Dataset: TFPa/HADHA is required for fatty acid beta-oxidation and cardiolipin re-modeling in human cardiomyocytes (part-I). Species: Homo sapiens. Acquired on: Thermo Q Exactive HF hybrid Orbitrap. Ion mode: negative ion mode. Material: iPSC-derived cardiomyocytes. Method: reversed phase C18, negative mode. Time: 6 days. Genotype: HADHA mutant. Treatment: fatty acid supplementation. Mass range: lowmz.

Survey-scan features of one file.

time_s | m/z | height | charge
112 | 118.9683 | 1.3e5 | -
114 | 299.0062 | 1.9e5 | -
114 | 212.0968 | 1.5e5 | -
115 | 423.2756 | 5.6e5 | 1
115 | 413.2467 | 2.7e5 | -
115 | 240.0585 | 2.6e5 | -
115 | 127.0001 | 7.3e5 | -
115 | 165.0400 | 2.9e5 | -
115 | 222.9364 | 1.4e5 | -
116 | 223.0279 | 5.1e5 | -
116 | 241.0562 | 1.8e5 | -
116 | 212.1337 | 6.3e5 | -
117 | 111.0188 | 1.4e5 | -
117 | 284.9906 | 1.3e5 | -
118 | 486.3803 | 2.2e5 | -
118 | 413.2911 | 3.7e5 | 1
118 | 112.9844 | 1.9e5 | -
118 | 212.0933 | 2.4e5 | -
118 | 212.0523 | 1.8e5 | -
119 | 267.2330 | 2.7e5 | -
120 | 212.0220 | 3.0e5 | 1
121 | 116.9273 | 8.3e5 | -
121 | 119.9458 | 4.9e5 | -
121 | 123.0552 | 1.2e5 | -
122 | 118.0035 | 1.8e5 | -
122 | 192.9578 | 1.3e5 | -
122 | 121.0395 | 2.1e5 | -
123 | 188.9710 | 1.3e5 | -
123 | 212.1280 | 5.8e5 | -
123 | 568.3624 | 4.3e5 | 1
123 | 558.3336 | 1.9e5 | -
123 | 463.3074 | 1.6e5 | 1
124 | 131.0352 | 1.4e5 | -
124 | 127.0001 | 6.8e5 | -
124 | 130.0399 | 4.3e5 | -
125 | 212.0967 | 1.5e5 | -
126 | 480.3098 | 1.0e6 | 1
126 | 678.3998 | 1.4e5 | 1
126 | 236.9712 | 1.3e5 | -
126 | 212.1347 | 3.3e5 | 1
126 | 558.3205 | 1.6e5 | 1
129 | 112.9844 | 1.7e5 | -
129 | 328.9844 | 1.2e5 | -
130 | 143.9904 | 2.4e5 | -
130 | 211.2294 | 2.1e5 | -
130 | 212.9262 | 2.0e5 | -
130 | 134.0712 | 1.4e5 | -
130 | 128.0341 | 1.3e5 | -
130 | 212.0900 | 4.1e5 | -
130 | 121.9428 | 1.9e5 | -
131 | 141.0000 | 5.2e5 | -
131 | 215.8968 | 1.4e5 | -
131 | 122.0348 | 3.1e5 | -
131 | 208.3528 | 1.5e5 | -
131 | 393.2847 | 1.4e5 | -
131 | 230.0488 | 1.2e5 | -
132 | 325.2173 | 2.5e5 | -
132 | 326.2392 | 2.0e5 | -
132 | 491.3598 | 1.4e5 | -
132 | 160.0506 | 1.3e5 | -
132 | 212.0180 | 7.9e5 | -
132 | 340.2549 | 6.0e5 | -
132 | 120.0555 | 5.8e5 | -
132 | 121.0395 | 2.9e5 | -
132 | 708.4468 | 1.2e5 | -
133 | 212.1285 | 6.7e5 | -
133 | 115.9195 | 5.9e5 | -
133 | 304.2574 | 5.8e5 | -
133 | 358.1514 | 3.9e5 | -
133 | 536.4740 | 3.7e5 | -
133 | 313.1917 | 3.2e5 | -
133 | 139.0059 | 2.2e5 | -
133 | 395.1943 | 2.0e5 | -
134 | 260.2773 | 3.7e5 | -
134 | 339.2152 | 2.7e5 | -
134 | 408.2480 | 5.8e5 | -
134 | 315.2540 | 5.1e5 | -
134 | 353.2811 | 4.5e5 | -
134 | 413.2222 | 4.1e5 | -
134 | 351.2209 | 3.5e5 | -
134 | 368.2468 | 3.4e5 | -
134 | 354.2757 | 2.3e5 | -
134 | 449.3123 | 1.5e5 | -
134 | 419.2392 | 8.4e5 | 1
134 | 587.5080 | 6.6e5 | 1
134 | 106.0398 | 6.1e5 | -
134 | 130.0399 | 5.9e5 | -
134 | 293.1758 | 5.5e5 | -
134 | 615.4582 | 5.4e5 | -
134 | 374.2813 | 4.7e5 | -
134 | 439.3065 | 4.6e5 | -
134 | 254.1152 | 4.5e5 | -
134 | 256.3585 | 4.2e5 | -
134 | 463.3283 | 4.1e5 | -
134 | 250.3336 | 3.5e5 | -
134 | 344.1357 | 3.2e5 | -
134 | 377.2285 | 1.8e5 | -
134 | 495.2254 | 1.4e5 | -
134 | 431.1937 | 1.2e5 | -
135 | 901.3659 | 2.5e5 | -
